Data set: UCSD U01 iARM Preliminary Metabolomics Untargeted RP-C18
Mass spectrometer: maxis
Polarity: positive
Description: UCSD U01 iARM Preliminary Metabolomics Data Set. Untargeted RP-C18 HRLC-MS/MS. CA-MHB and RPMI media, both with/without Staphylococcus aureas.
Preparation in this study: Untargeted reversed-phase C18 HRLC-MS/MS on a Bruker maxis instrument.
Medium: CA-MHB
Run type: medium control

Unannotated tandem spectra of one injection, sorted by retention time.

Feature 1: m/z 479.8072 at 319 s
110.0722 (0.625)
116.0727 (0.150)
150.0642 (0.099)
169.1344 (0.097)
178.1357 (0.152)
183.1482 (0.302)
200.0770 (0.111)
209.1372 (0.107)
220.1056 (0.092)
223.1532 (0.249)
229.1555 (1.000)
230.1570 (0.184)
251.1495 (0.232)
261.1382 (0.098)
310.2170 (0.095)
379.2430 (0.122)
407.2400 (0.249)
408.2402 (0.104)

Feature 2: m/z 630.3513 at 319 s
142.1217 (0.104)
199.1085 (0.130)
199.1442 (0.104)
209.1275 (0.234)
211.1449 (0.111)
227.1002 (0.127)
227.1404 (0.156)
229.1545 (1.000)
230.1573 (0.143)
243.1700 (0.331)
244.1276 (0.120)
244.1740 (0.103)
245.1332 (0.134)
253.1544 (0.530)
271.1646 (0.345)
360.1927 (0.180)
384.1923 (0.127)
402.2025 (0.133)

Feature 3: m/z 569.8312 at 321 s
120.0825 (0.557)
136.0765 (0.371)
171.1492 (0.477)
183.1485 (0.711)
185.1657 (0.459)
199.1067 (0.416)
211.1457 (0.594)
213.1615 (0.382)
215.1380 (0.281)
217.1339 (0.541)
243.1332 (0.275)
244.1308 (0.459)
245.1163 (1.000)
310.2152 (0.352)
342.1811 (0.821)
455.2636 (0.753)
472.2905 (0.292)
555.3292 (0.309)

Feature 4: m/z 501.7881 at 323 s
86.0983 (0.129)
127.0878 (0.150)
136.0764 (0.487)
155.0828 (0.331)
183.1512 (0.235)
185.1644 (0.610)
211.1438 (0.158)
213.1602 (0.210)
217.1349 (0.417)
223.1549 (0.126)
229.1548 (1.000)
230.1576 (0.122)
233.1298 (0.125)
245.1298 (0.311)
251.1513 (0.128)
261.1248 (0.175)
286.1768 (0.205)
383.2307 (0.235)

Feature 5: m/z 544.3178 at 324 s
110.0715 (0.592)
116.0716 (1.000)
127.0871 (0.664)
155.0817 (0.905)
173.1277 (0.500)
183.1498 (0.550)
199.0757 (0.304)
201.1241 (0.398)
211.1084 (0.432)
211.1426 (0.352)
217.1322 (0.404)
223.1538 (0.355)
229.1548 (0.717)
245.1292 (0.297)
251.1489 (0.325)
279.1429 (0.275)
348.2022 (0.607)
392.2285 (0.269)

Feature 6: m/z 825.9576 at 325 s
169.1336 (0.165)
197.1273 (0.240)
199.1077 (0.281)
227.1015 (0.544)
229.1180 (0.191)
230.1135 (0.380)
296.1962 (0.310)
331.1588 (0.205)
344.1806 (1.000)
345.1819 (0.241)
395.2626 (0.272)
455.2665 (0.141)
583.3230 (0.441)
584.3243 (0.250)
626.3500 (0.147)
707.4066 (0.218)
725.4206 (0.344)
726.4213 (0.168)

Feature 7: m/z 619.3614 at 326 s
227.1028 (0.073)
229.1549 (0.140)
269.9366 (0.068)
326.2068 (0.070)
331.9546 (0.163)
333.9471 (0.075)
351.9564 (0.108)
353.9566 (0.101)
393.9680 (0.199)
413.9751 (0.091)
415.9702 (0.133)
455.9865 (0.150)
475.9945 (0.192)
477.9888 (0.391)
540.0054 (1.000)
541.0047 (0.103)
558.0164 (0.291)
583.3196 (0.087)

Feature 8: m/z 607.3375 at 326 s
110.0725 (0.365)
136.0762 (0.502)
155.0823 (1.000)
183.1496 (0.603)
212.1008 (0.556)
213.0865 (0.474)
217.1338 (0.889)
229.1164 (0.383)
229.1518 (0.534)
235.1413 (0.675)
245.1248 (0.614)
246.1396 (0.464)
252.1310 (0.455)
337.2227 (0.829)
342.1784 (0.388)
343.1965 (0.566)
344.1835 (0.587)
365.2167 (0.806)

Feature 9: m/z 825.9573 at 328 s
169.1326 (0.155)
197.1279 (0.253)
199.1082 (0.319)
227.1025 (0.413)
229.1195 (0.162)
229.1547 (0.192)
230.1135 (0.283)
244.1286 (0.386)
245.1280 (0.142)
296.1975 (0.367)
331.1621 (0.223)
342.1786 (0.192)
344.1786 (1.000)
345.1847 (0.244)
395.2660 (0.151)
583.3193 (0.352)
707.4055 (0.181)
725.4178 (0.285)

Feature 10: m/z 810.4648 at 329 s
195.1136 (0.048)
197.1283 (0.059)
200.1399 (0.076)
228.1337 (0.047)
263.1383 (0.493)
264.1420 (0.090)
308.1982 (0.046)
360.1912 (1.000)
361.1937 (0.241)
459.2589 (0.043)
638.3491 (0.082)

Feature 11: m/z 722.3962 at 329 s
140.1430 (0.194)
147.0781 (0.120)
169.1339 (0.196)
197.1268 (0.238)
199.1075 (0.172)
227.1025 (0.129)
229.1532 (0.113)
244.1293 (1.000)
245.1302 (0.172)
253.2277 (0.488)
254.2311 (0.115)
281.2219 (0.603)
282.2252 (0.159)
298.1749 (0.212)
344.1805 (0.152)
378.2737 (0.164)
440.2480 (0.227)
477.3402 (0.222)

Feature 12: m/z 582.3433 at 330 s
110.0716 (0.231)
116.0722 (0.208)
136.0756 (0.837)
147.0775 (0.317)
155.0818 (0.213)
183.1494 (0.665)
211.1428 (0.767)
223.1553 (0.204)
229.1551 (1.000)
230.1573 (0.229)
231.1225 (0.358)
235.1448 (0.170)
244.1273 (0.663)
245.1298 (0.192)
251.1481 (0.234)
263.1381 (0.176)
310.2096 (0.184)
461.2858 (0.200)

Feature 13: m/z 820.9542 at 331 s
169.1341 (0.097)
195.1124 (0.151)
200.1396 (0.299)
217.1319 (0.087)
228.1348 (0.167)
229.1528 (0.305)
230.1118 (0.079)
244.1284 (0.108)
245.1086 (0.176)
263.1384 (0.413)
264.1445 (0.111)
337.2238 (0.091)
360.1899 (1.000)
361.1904 (0.114)
365.2191 (0.086)
707.3889 (0.267)
707.8917 (0.172)
708.3902 (0.119)

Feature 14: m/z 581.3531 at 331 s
110.0727 (0.525)
136.0760 (0.671)
183.1499 (0.335)
195.1130 (0.183)
197.1628 (0.204)
211.1449 (0.255)
223.1550 (0.255)
229.1541 (1.000)
231.1217 (0.178)
235.1451 (0.383)
244.1290 (0.227)
251.1492 (0.186)
263.1365 (0.769)
320.2047 (0.182)
348.2028 (0.312)
360.1899 (0.781)
392.2256 (0.348)
461.2861 (0.260)

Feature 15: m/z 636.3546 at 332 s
120.0807 (0.753)
166.0871 (0.400)
171.1476 (0.614)
199.0757 (0.288)
199.1060 (0.458)
217.1339 (0.306)
227.1016 (0.572)
229.1530 (0.615)
245.1271 (0.444)
265.1543 (0.276)
292.1640 (0.273)
342.1803 (0.369)
455.2632 (0.382)
486.2655 (0.253)
491.2536 (0.455)
566.2916 (0.241)
583.3225 (1.000)
584.3294 (0.296)

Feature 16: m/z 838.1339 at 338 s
169.1332 (0.110)
226.1186 (0.100)
245.1128 (1.000)
246.1169 (0.100)
340.1589 (0.150)
453.2439 (0.127)
455.2613 (0.151)
472.2911 (0.153)
486.2682 (0.084)
583.3215 (0.319)
584.3248 (0.119)
636.3358 (0.081)
638.3463 (0.143)
653.3614 (0.094)
654.3644 (0.119)
821.4163 (0.160)
827.4283 (0.120)
828.4274 (0.083)

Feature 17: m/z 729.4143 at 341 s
169.1333 (0.245)
183.1131 (0.190)
195.1111 (0.297)
199.1076 (0.459)
200.1393 (0.911)
217.1322 (0.238)
227.1020 (0.649)
228.1343 (0.379)
229.1163 (0.207)
245.1263 (0.236)
342.1799 (0.347)
344.1807 (1.000)
358.2105 (0.178)
427.2657 (0.219)
455.2652 (0.393)
583.3224 (0.666)
584.3261 (0.299)
638.3457 (0.401)

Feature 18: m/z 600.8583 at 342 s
110.0721 (0.229)
120.0826 (0.080)
127.0883 (0.107)
155.0826 (0.217)
183.1500 (0.240)
199.0750 (0.084)
217.1355 (0.135)
223.1545 (0.180)
229.1540 (1.000)
230.1562 (0.112)
245.1297 (0.153)
251.1493 (0.084)
279.1423 (0.126)
286.1762 (0.108)
348.2027 (0.096)
383.2254 (0.219)
392.2257 (0.094)
461.2868 (0.114)

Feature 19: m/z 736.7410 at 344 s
155.1186 (0.248)
183.1135 (0.227)
197.1287 (0.161)
199.1077 (0.155)
200.1398 (1.000)
201.1425 (0.181)
217.1331 (0.161)
227.1022 (0.284)
228.1336 (0.265)
245.1190 (0.150)
296.1960 (0.239)
308.1949 (0.156)
342.1790 (0.131)
344.1809 (0.438)
455.2634 (0.176)
474.7437 (0.284)
583.3212 (0.138)
638.3491 (0.283)

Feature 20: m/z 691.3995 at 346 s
120.0805 (0.356)
183.1492 (0.554)
199.1082 (0.838)
211.1438 (0.564)
217.1340 (0.389)
227.1035 (0.680)
228.1049 (0.245)
229.1528 (0.505)
245.1256 (0.487)
342.1793 (0.384)
344.1791 (1.000)
358.2101 (0.290)
367.2169 (0.275)
455.2658 (0.590)
486.2662 (0.234)
555.3287 (0.298)
583.3225 (0.914)
584.3262 (0.256)

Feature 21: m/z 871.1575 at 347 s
172.1153 (0.074)
199.1073 (0.061)
226.1176 (0.098)
227.1039 (0.081)
296.1938 (0.047)
319.1838 (0.123)
323.1708 (0.077)
340.1590 (0.060)
344.1782 (0.171)
345.1829 (0.044)
347.1777 (0.183)
430.2290 (0.100)
472.2949 (0.054)
527.2811 (1.000)
528.2838 (0.186)
583.3206 (0.126)
638.3477 (0.044)
653.3538 (0.046)

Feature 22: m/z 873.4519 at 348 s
172.1145 (0.215)
195.1127 (0.072)
199.1077 (0.076)
227.1040 (0.076)
229.1570 (0.096)
319.1844 (0.081)
323.1759 (0.110)
326.1676 (0.079)
331.1638 (0.076)
344.1794 (0.145)
347.1774 (0.213)
410.2004 (0.117)
430.2324 (0.108)
527.2825 (1.000)
528.2803 (0.278)
529.2835 (0.101)
638.3717 (0.099)
873.4580 (0.177)

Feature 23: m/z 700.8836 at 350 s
127.0874 (0.265)
136.0773 (0.167)
155.0822 (0.676)
183.1497 (0.442)
199.0750 (0.242)
211.1434 (0.326)
217.1351 (0.365)
229.1540 (1.000)
230.1592 (0.194)
231.1634 (0.204)
245.1303 (0.249)
256.0945 (0.230)
286.1764 (0.437)
310.2113 (0.207)
337.2216 (0.200)
383.2291 (0.559)
384.2348 (0.184)
611.3503 (0.203)

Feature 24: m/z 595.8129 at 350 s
140.1439 (0.388)
171.0434 (0.326)
183.1503 (0.077)
198.1263 (0.071)
199.0752 (1.000)
200.0782 (0.262)
204.1391 (0.228)
213.0854 (0.088)
229.1533 (0.108)
230.1128 (0.276)
256.0934 (0.195)
256.1293 (0.076)
257.0982 (0.089)
303.2066 (0.350)
304.2056 (0.097)
326.2055 (0.081)
331.1990 (0.148)
527.3010 (0.073)

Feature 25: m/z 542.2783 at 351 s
120.0822 (0.377)
136.0759 (1.000)
155.0832 (0.444)
183.1504 (0.875)
187.1066 (0.372)
213.0865 (0.886)
217.1326 (0.306)
229.1525 (0.456)
245.1286 (0.578)
284.1606 (0.402)
312.1552 (0.298)
337.2238 (0.503)
365.2187 (0.263)
399.1977 (0.326)
447.2226 (0.251)
448.2239 (0.239)
475.2139 (0.332)
476.2177 (0.205)

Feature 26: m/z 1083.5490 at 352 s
187.1090 (0.073)
246.1324 (0.073)
252.1302 (0.082)
337.2234 (0.172)
365.2199 (0.201)
366.2184 (0.141)
473.2821 (0.079)
475.2122 (0.138)
582.3583 (0.101)
609.3358 (0.142)
611.3438 (0.079)
676.3644 (0.099)
719.3379 (0.149)
720.3352 (0.136)
839.4331 (0.114)
873.4440 (0.081)
1055.5554 (0.225)
1083.5514 (1.000)

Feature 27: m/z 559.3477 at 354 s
140.1445 (0.373)
183.1535 (0.065)
199.0733 (0.085)
204.1379 (1.000)
205.1399 (0.232)
229.1549 (0.423)
230.1565 (0.094)
232.2104 (0.063)
273.1614 (0.061)
294.1805 (0.061)
303.2071 (0.960)
304.2117 (0.251)
308.8881 (0.063)
331.1976 (0.158)
346.1844 (0.064)
360.1969 (0.071)
371.9839 (0.066)
511.2862 (0.078)

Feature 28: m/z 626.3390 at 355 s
199.0740 (0.182)
199.1197 (0.074)
200.0827 (0.078)
215.1389 (0.152)
227.1021 (0.128)
229.1515 (0.261)
256.0955 (0.391)
283.1446 (0.089)
298.1911 (0.090)
299.1874 (0.090)
415.1293 (0.074)
476.9996 (0.082)
541.0050 (0.123)
542.0095 (0.093)
559.0202 (0.086)
622.0199 (0.097)
623.0319 (1.000)
624.0302 (0.565)

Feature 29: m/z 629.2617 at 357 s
110.0716 (0.122)
146.0971 (0.122)
148.0789 (0.132)
157.0597 (0.122)
171.0447 (0.209)
183.1514 (0.188)
199.0757 (0.765)
200.0729 (0.183)
215.1389 (1.000)
218.1090 (0.125)
229.1536 (0.298)
251.1473 (0.129)
256.0969 (0.554)
263.1395 (0.150)
298.1900 (0.167)
360.1862 (0.131)
478.9689 (0.124)
580.2148 (0.146)

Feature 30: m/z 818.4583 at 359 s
183.1492 (0.288)
199.1076 (0.267)
211.1426 (0.167)
227.1020 (0.371)
229.1511 (0.194)
247.1292 (0.105)
326.1720 (0.141)
342.1814 (0.239)
344.1818 (1.000)
345.1813 (0.204)
399.1954 (0.172)
409.2784 (0.105)
454.2233 (0.126)
583.3277 (0.331)
584.3246 (0.129)
611.3450 (0.245)
682.4184 (0.106)
710.4212 (0.235)

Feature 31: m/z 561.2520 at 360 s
199.0763 (1.000)
204.1397 (0.508)
227.1006 (0.375)
229.1542 (0.593)
245.1247 (0.311)
256.0918 (0.282)
303.2046 (0.891)
304.2096 (0.319)
306.2003 (0.295)
394.1907 (0.367)
430.6931 (0.343)
439.7090 (0.309)
441.2144 (0.816)
441.7132 (0.407)
512.2148 (0.309)
525.2546 (0.606)
530.2554 (0.287)
561.2500 (0.827)

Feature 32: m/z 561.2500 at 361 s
140.1431 (0.117)
154.1560 (0.115)
171.0428 (0.294)
171.0751 (0.108)
199.0751 (1.000)
200.0761 (0.160)
204.1393 (0.126)
229.1529 (0.242)
256.0946 (0.212)
300.0681 (0.119)
303.2030 (0.100)
337.1393 (0.101)
391.6755 (0.123)
407.1739 (0.104)
441.2169 (0.129)
441.7133 (0.125)
511.7151 (0.146)
561.2500 (0.242)

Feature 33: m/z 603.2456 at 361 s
105.0172 (0.104)
128.0939 (0.101)
135.0016 (0.104)
136.0764 (0.117)
171.0428 (0.509)
171.0788 (0.110)
181.0634 (0.177)
185.1665 (0.099)
195.1076 (0.113)
199.0777 (1.000)
200.0756 (0.107)
227.0682 (0.106)
227.1029 (0.164)
256.0977 (0.168)
263.1379 (0.109)
319.1384 (0.110)
342.1779 (0.126)
351.1992 (0.110)

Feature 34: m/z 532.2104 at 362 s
171.0443 (0.309)
172.0483 (0.092)
181.0650 (0.102)
199.0755 (1.000)
200.0780 (0.183)
256.0963 (0.184)
283.1066 (0.070)
300.0665 (0.117)

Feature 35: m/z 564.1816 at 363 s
154.1609 (0.088)
160.0408 (0.066)
171.0450 (0.280)
173.0501 (0.060)
181.0669 (0.098)
199.0765 (1.000)
200.0773 (0.127)
215.1334 (0.066)
229.1509 (0.104)
239.1744 (0.088)
256.0973 (0.139)
283.1061 (0.107)
336.1350 (0.066)
391.6883 (0.065)
394.6982 (0.062)
427.2595 (0.056)
551.2426 (0.058)
562.2518 (0.060)

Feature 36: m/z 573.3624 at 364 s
154.1584 (0.235)
155.1649 (0.075)
171.0446 (0.298)
199.0763 (0.365)
200.0757 (0.069)
204.1376 (1.000)
205.1411 (0.093)
217.1346 (0.081)
229.1531 (0.518)
230.1586 (0.112)
232.1299 (0.079)
244.1667 (0.120)
245.1230 (0.083)
250.1011 (0.065)
317.2218 (0.906)
318.2193 (0.270)
345.2124 (0.113)
556.2809 (0.073)

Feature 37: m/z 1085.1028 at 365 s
227.1030 (0.350)
229.1193 (0.242)
308.1959 (0.155)
344.1812 (1.000)
345.1818 (0.168)
455.2642 (0.208)
537.3031 (0.120)
555.3263 (0.112)
583.3206 (0.378)
584.3204 (0.247)
620.3337 (0.144)
638.3508 (0.319)
926.5054 (0.364)
927.5027 (0.235)
928.4967 (0.127)
1032.6010 (0.423)
1033.6178 (0.168)
1083.5559 (0.182)

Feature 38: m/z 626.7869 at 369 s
155.0826 (0.260)
171.0441 (0.275)
183.1483 (0.527)
199.0747 (1.000)
206.0562 (0.214)
211.1435 (0.450)
213.0869 (0.173)
217.1311 (0.199)
230.1142 (0.322)
252.1343 (0.159)
256.0966 (0.601)
257.0964 (0.240)
273.1337 (0.360)
301.1317 (0.419)
337.2226 (0.223)
365.2171 (0.187)
623.0289 (0.242)
624.0341 (0.612)

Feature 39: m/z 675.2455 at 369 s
171.0444 (0.252)
172.0470 (0.089)
181.0643 (0.068)
182.0655 (0.048)
199.0753 (1.000)
200.0787 (0.190)
201.0815 (0.053)
229.1534 (0.106)
283.1127 (0.053)
284.1085 (0.041)
415.1290 (0.049)

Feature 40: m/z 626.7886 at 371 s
116.0701 (0.099)
133.0632 (0.090)
160.0420 (0.106)
183.1474 (0.199)
199.0744 (0.232)
213.0875 (0.122)
217.1344 (0.095)
229.1556 (0.213)
230.1122 (0.112)
256.0962 (0.343)
257.0976 (0.138)
273.1338 (0.135)
287.9472 (0.092)
413.9790 (0.095)
541.0034 (0.134)
623.0342 (0.195)
624.0328 (1.000)
625.0322 (0.119)

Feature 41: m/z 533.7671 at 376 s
114.0394 (0.052)
147.0774 (0.090)
160.0440 (0.119)
169.1366 (0.051)
171.0439 (0.507)
181.0645 (0.126)
197.1268 (0.065)
199.0750 (1.000)
200.0781 (0.107)
217.0635 (0.111)
227.0592 (0.043)
227.1026 (0.046)
244.1277 (0.497)
245.1295 (0.070)
256.0952 (0.129)
270.1775 (0.078)
283.1115 (0.045)
316.1325 (0.100)

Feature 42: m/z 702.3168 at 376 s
160.0417 (0.079)
171.0431 (0.224)
181.0624 (0.068)
183.1486 (0.056)
199.0748 (1.000)
200.0782 (0.141)
204.0052 (0.089)
229.1536 (0.067)
256.0948 (0.469)
256.1398 (0.064)
257.1026 (0.104)
278.0793 (0.074)
283.1071 (0.058)
284.1043 (0.068)
289.1356 (0.069)
372.7664 (0.058)
415.1320 (0.063)
459.0977 (0.062)

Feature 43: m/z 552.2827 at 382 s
110.0717 (0.105)
143.0479 (0.060)
171.0448 (0.509)
178.0651 (0.069)
181.0649 (0.129)
183.1466 (0.078)
199.0752 (1.000)
200.0769 (0.248)
223.1542 (0.128)
224.1690 (0.069)
229.1535 (0.506)
251.1509 (0.122)
256.1006 (0.069)
277.1271 (0.066)
290.1603 (0.073)
300.0683 (0.090)
354.1238 (0.124)
393.1550 (0.145)

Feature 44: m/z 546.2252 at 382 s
80.9485 (0.099)
115.0550 (0.103)
134.9994 (0.102)
152.1119 (0.112)
158.8661 (0.111)
163.9982 (0.109)
171.0436 (0.481)
182.0678 (0.143)
199.0753 (1.000)
200.0796 (0.222)
256.1003 (0.173)
257.0998 (0.138)
300.0647 (0.331)
322.8926 (0.099)
376.3522 (0.103)
398.9965 (0.109)
404.6949 (0.105)
435.4717 (0.117)

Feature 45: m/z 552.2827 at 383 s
110.0712 (0.142)
139.0856 (0.089)
143.0463 (0.107)
160.0421 (0.173)
171.0425 (0.535)
172.0478 (0.111)
181.0608 (0.138)
195.0883 (0.117)
199.0757 (1.000)
200.0797 (0.153)
211.1440 (0.087)
223.1537 (0.097)
224.1592 (0.079)
229.1563 (0.327)
230.1554 (0.130)
308.1752 (0.108)
309.1047 (0.081)
394.1506 (0.087)

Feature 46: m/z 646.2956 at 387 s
171.0441 (0.152)
181.0631 (0.042)
199.0752 (1.000)
200.0790 (0.171)
231.1684 (0.040)
256.0964 (0.395)
257.0998 (0.071)
283.1075 (0.081)
415.1257 (0.080)
416.1271 (0.043)
644.0090 (0.078)

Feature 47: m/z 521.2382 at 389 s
114.0415 (0.125)
127.0865 (0.120)
155.0806 (0.254)
160.0436 (0.199)
171.0443 (0.585)
172.0488 (0.191)
199.0744 (1.000)
200.0763 (0.185)
217.0617 (0.106)
217.1335 (0.176)
229.1537 (0.712)
245.1252 (0.191)
256.0955 (0.603)
283.1056 (0.130)
284.1378 (0.126)
286.1760 (0.142)
383.2309 (0.479)
384.2339 (0.110)

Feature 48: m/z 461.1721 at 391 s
114.0381 (0.041)
171.0451 (0.623)
171.0724 (0.058)
172.0503 (0.118)
173.0502 (0.046)
181.0629 (0.180)
182.0676 (0.061)
197.0199 (0.047)
199.0755 (1.000)
200.0784 (0.165)
215.1482 (0.043)
265.0919 (0.052)
283.1060 (0.066)
291.9346 (0.043)

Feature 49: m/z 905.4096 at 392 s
135.0017 (0.145)
171.0459 (0.143)
174.1057 (0.107)
199.0754 (1.000)
200.0768 (0.173)
229.1555 (0.416)
256.0959 (0.871)
257.0984 (0.190)
283.1008 (0.169)
303.8742 (0.111)
328.2217 (0.126)
415.1327 (0.181)
419.1624 (0.460)
578.1946 (0.171)
581.2738 (0.116)
642.0869 (0.119)
676.8020 (0.111)
677.2670 (0.116)

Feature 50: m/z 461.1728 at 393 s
97.9946 (0.104)
101.0725 (0.116)
118.9945 (0.103)
145.0180 (0.103)
171.0443 (0.775)
172.0462 (0.104)
185.0647 (0.166)
185.0936 (0.116)
185.9736 (0.119)
199.0756 (1.000)
199.1210 (0.121)
200.0799 (0.219)
213.0848 (0.227)
224.9018 (0.139)
234.1288 (0.116)
314.8878 (0.197)
389.1235 (0.111)
403.1982 (0.101)

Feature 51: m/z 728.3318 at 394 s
171.0467 (0.122)
181.0665 (0.065)
199.0753 (0.483)
200.0784 (0.110)
256.0951 (1.000)
257.0999 (0.182)
283.1028 (0.139)
300.0692 (0.119)
415.1278 (0.091)
416.1325 (0.094)

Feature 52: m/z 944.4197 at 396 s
155.0831 (0.117)
199.0753 (0.675)
200.0780 (0.118)
217.1343 (0.105)
229.1542 (1.000)
230.1576 (0.138)
256.0966 (0.344)
274.1545 (0.188)
302.1495 (0.130)
410.1699 (0.097)
411.1701 (0.095)
415.1334 (0.136)
473.2745 (0.228)
474.2766 (0.104)
529.2460 (0.200)
530.2950 (0.315)
531.2999 (0.135)
557.2394 (0.147)

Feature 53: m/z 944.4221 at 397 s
155.0818 (0.101)
160.0425 (0.071)
199.0753 (0.688)
200.0786 (0.102)
217.1335 (0.106)
229.1545 (1.000)
230.1566 (0.115)
256.0959 (0.304)
257.1004 (0.067)
274.1542 (0.166)
302.1488 (0.102)
313.1173 (0.080)
410.1706 (0.127)
473.2728 (0.157)
529.2425 (0.176)
530.2955 (0.348)
531.2980 (0.102)
557.2383 (0.156)

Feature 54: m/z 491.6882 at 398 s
114.0383 (0.224)
160.0429 (0.427)
169.0616 (0.108)
171.0439 (0.631)
172.0497 (0.178)
181.0679 (0.134)
199.0754 (1.000)
200.0808 (0.212)
202.1281 (0.123)
207.0641 (0.099)
256.0960 (0.180)
286.0713 (0.110)
356.0880 (0.097)
356.1293 (0.154)
369.1236 (0.154)
387.1260 (0.096)
465.1398 (0.109)
485.2456 (0.105)

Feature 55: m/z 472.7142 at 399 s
114.0359 (0.074)
155.0819 (0.095)
160.0417 (0.113)
171.0444 (1.000)
171.0789 (0.076)
172.0478 (0.106)
181.0658 (0.179)
199.0754 (0.838)
200.0382 (0.069)
200.0780 (0.217)
212.1002 (0.101)
217.0640 (0.088)
217.1344 (0.194)
229.1541 (0.504)
230.1501 (0.093)
256.0959 (0.095)
257.0600 (0.110)
274.0811 (0.119)

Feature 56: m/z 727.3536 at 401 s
89.0447 (0.118)
116.0722 (0.115)
183.1494 (0.356)
183.1730 (0.135)
199.0733 (0.099)
211.1440 (0.480)
256.0958 (0.117)
263.1458 (0.097)
307.0814 (0.140)
326.2099 (0.317)
374.1582 (1.000)
375.1637 (0.181)
376.1668 (0.099)
402.1568 (0.427)
423.3487 (0.099)
500.2128 (0.102)
612.7062 (0.104)
644.0178 (0.238)

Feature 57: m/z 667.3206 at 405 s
98.1068 (0.081)
195.0550 (0.107)
199.0705 (0.080)
209.0197 (0.080)
213.0645 (0.086)
223.0038 (0.079)
264.1122 (1.000)
265.1160 (0.249)
292.1073 (0.820)
293.0566 (0.082)
293.1091 (0.248)
322.2108 (0.078)
327.8122 (0.084)
427.1571 (0.079)
439.0675 (0.075)
494.7682 (0.082)
622.0262 (0.142)
623.0305 (0.080)

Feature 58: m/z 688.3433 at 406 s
86.1008 (0.053)
116.0723 (0.061)
183.1486 (0.743)
199.0751 (0.140)
211.1442 (0.457)
212.1470 (0.084)
229.1536 (0.185)
268.0719 (0.288)
279.0857 (0.065)
326.2057 (0.235)
327.2053 (0.084)
328.2154 (0.052)
335.1494 (1.000)
336.1517 (0.233)
337.1483 (0.099)
363.1441 (0.540)
364.1492 (0.124)
460.1968 (0.109)

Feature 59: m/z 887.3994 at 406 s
171.0438 (0.052)
199.0746 (0.373)
200.0804 (0.060)
217.1332 (0.429)
229.1550 (1.000)
230.1579 (0.127)
245.1274 (0.133)
256.0964 (0.617)
257.0990 (0.214)
300.0696 (0.052)
353.1483 (0.137)
376.2201 (0.043)
415.1318 (0.161)
455.2538 (0.045)
472.2228 (0.073)
473.2734 (0.421)
474.2755 (0.051)
500.2171 (0.098)

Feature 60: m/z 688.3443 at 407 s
105.0478 (0.120)
116.0703 (0.151)
183.1499 (0.775)
184.1552 (0.132)
198.1264 (0.083)
199.0810 (0.112)
211.1448 (0.357)
229.1514 (0.103)
268.0731 (0.427)
326.2081 (0.232)
335.1490 (1.000)
336.1525 (0.130)
363.1431 (0.839)
364.1465 (0.228)
447.3831 (0.084)
460.1948 (0.136)
519.9802 (0.088)
595.3043 (0.085)

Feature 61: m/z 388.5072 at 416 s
175.0157 (1.000)
176.0191 (0.078)
181.0269 (0.040)
193.0260 (0.073)
227.0444 (0.083)
231.0760 (0.100)
275.0674 (0.110)
276.0729 (0.061)
331.1302 (0.345)
332.1357 (0.063)

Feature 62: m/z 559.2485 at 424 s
139.0505 (0.062)
157.0723 (0.054)
166.0847 (0.058)
171.0456 (0.442)
172.0475 (0.075)
173.1312 (0.049)
181.0647 (0.082)
199.0751 (1.000)
200.0816 (0.179)
214.9761 (0.056)
249.0163 (0.055)
256.0955 (0.286)
257.0984 (0.087)
283.1028 (0.050)
300.0674 (0.057)
303.0119 (0.051)
306.8128 (0.049)
416.1319 (0.067)

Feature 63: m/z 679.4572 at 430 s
115.9630 (0.042)
133.0891 (0.041)
199.0765 (0.048)
210.8515 (0.046)
232.8379 (0.043)
245.1230 (0.046)
259.0181 (0.054)
288.9161 (0.054)
324.8925 (0.041)
326.1406 (0.042)
345.8702 (0.049)
436.7711 (0.048)
517.0153 (0.044)
560.0664 (0.044)
615.0162 (0.051)
622.0415 (0.074)
630.6284 (0.047)
679.4562 (1.000)

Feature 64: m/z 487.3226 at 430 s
80.9485 (0.066)
118.0639 (0.066)
138.1028 (0.060)
159.1243 (0.067)
168.8604 (0.061)
173.0162 (0.061)
206.9469 (0.071)
243.0577 (0.058)
256.2135 (0.065)
265.9779 (0.064)
275.9084 (0.062)
298.8909 (0.073)
316.0954 (0.062)
316.1484 (0.088)
320.9025 (0.065)
337.9344 (0.058)
445.2633 (0.120)
487.3213 (1.000)

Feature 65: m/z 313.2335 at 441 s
81.1024 (0.092)
105.0662 (0.095)
149.0690 (0.111)
150.0643 (0.127)
178.0783 (0.108)
181.0805 (0.101)
186.1037 (0.127)
190.1225 (0.115)
192.8430 (0.088)
208.1182 (0.106)
216.9568 (0.113)
219.1084 (0.092)
222.0875 (0.085)
225.0359 (0.090)
268.9037 (0.092)
270.1276 (0.095)
292.1860 (0.092)
313.2339 (1.000)

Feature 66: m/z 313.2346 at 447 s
91.0556 (0.037)
97.9948 (0.032)
116.0059 (0.042)
134.8286 (0.043)
137.0955 (0.031)
146.0588 (0.036)
148.0887 (0.032)
149.0610 (0.110)
153.0967 (0.032)
155.1277 (0.055)
159.1194 (0.034)
166.0925 (0.034)
196.0920 (0.035)
223.1019 (0.033)
281.0604 (0.048)
284.2374 (0.037)
310.7989 (0.033)
313.2329 (1.000)

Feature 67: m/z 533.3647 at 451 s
58.9671 (0.076)
135.0086 (0.080)
144.0596 (0.090)
157.0972 (0.098)
166.0898 (0.083)
167.0879 (0.092)
189.0495 (0.071)
194.9328 (0.072)
242.2822 (0.184)
243.2938 (0.096)
244.8555 (0.067)
260.0461 (0.068)
278.8949 (0.078)
306.0334 (0.086)
313.2427 (0.067)
339.2843 (0.068)
515.1639 (0.083)
533.3671 (1.000)

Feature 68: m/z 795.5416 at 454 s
118.0617 (0.044)
161.0963 (0.044)
175.0328 (0.064)
175.0591 (0.052)
177.0293 (0.044)
198.9756 (0.053)
321.2907 (0.054)
371.1505 (0.046)
372.1719 (0.049)
396.9937 (0.052)
453.2424 (0.048)
534.7433 (0.048)
577.0208 (0.046)
595.0569 (0.045)
602.0311 (0.045)
775.5791 (0.048)
793.4984 (0.059)
795.5428 (1.000)

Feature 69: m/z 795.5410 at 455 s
183.1515 (0.094)
211.1143 (0.063)
290.8013 (0.060)
298.8668 (0.068)
327.2329 (0.064)
371.9956 (0.078)
405.7635 (0.061)
439.1966 (0.069)
449.2435 (0.061)
464.9470 (0.073)
481.0379 (0.062)
489.0497 (0.068)
560.8100 (0.063)
601.0609 (0.065)
622.0465 (0.071)
644.0075 (0.062)
679.0949 (0.064)
795.5427 (1.000)

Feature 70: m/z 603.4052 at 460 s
84.0484 (0.085)
105.0702 (0.110)
136.0917 (0.123)
147.0828 (0.095)
157.1295 (0.086)
175.0380 (0.105)
200.9287 (0.094)
227.9888 (0.088)
252.8138 (0.078)
256.0926 (0.089)
293.1994 (0.094)
337.1090 (0.076)
352.9973 (0.080)
365.1071 (0.104)
370.8308 (0.082)
469.2044 (0.076)
600.2082 (0.083)
603.4056 (1.000)

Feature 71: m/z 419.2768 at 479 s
81.0702 (0.098)
107.0499 (0.101)
137.0121 (0.096)
155.0707 (0.191)
187.1113 (0.096)
213.0163 (0.085)
238.1030 (0.087)
248.7969 (0.085)
284.0926 (0.122)
294.0206 (0.101)
294.9280 (0.094)
299.2520 (0.108)
301.1257 (0.096)
377.1859 (0.091)
379.1730 (0.087)
417.2588 (0.130)
417.3294 (0.108)
419.2755 (1.000)

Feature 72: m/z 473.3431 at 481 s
90.9779 (0.072)
176.0680 (0.126)
177.1194 (0.088)
183.1596 (0.079)
248.1201 (0.076)
251.0407 (0.074)
287.0171 (0.064)
297.2265 (0.091)
304.9703 (0.072)
319.1530 (0.080)
325.2260 (0.082)
333.1861 (0.068)
334.3120 (0.070)
351.2071 (0.075)
402.7859 (0.067)
426.2826 (0.070)
429.2881 (0.074)
473.3456 (1.000)

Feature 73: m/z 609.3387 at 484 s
115.9909 (0.024)
116.0680 (0.023)
155.0138 (0.021)
164.9237 (0.019)
215.1395 (0.028)
217.1532 (0.019)
316.9408 (0.019)
357.1630 (0.023)
409.1141 (0.020)
454.1022 (0.020)
459.2126 (0.023)
463.4696 (0.020)
529.4153 (0.020)
571.2957 (0.022)
587.8105 (0.021)
606.1503 (0.019)
607.3220 (0.027)
609.3385 (1.000)

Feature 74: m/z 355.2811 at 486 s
99.0602 (0.115)
101.1365 (0.087)
103.0789 (0.102)
107.9690 (0.092)
140.0698 (0.091)
149.0749 (0.097)
152.1634 (0.136)
169.0931 (0.101)
176.0627 (0.095)
207.0986 (0.077)
241.2883 (0.072)
256.1277 (0.097)
267.2667 (0.089)
276.1629 (0.070)
295.1191 (0.070)
324.3268 (0.091)
353.2129 (0.080)
355.2811 (1.000)
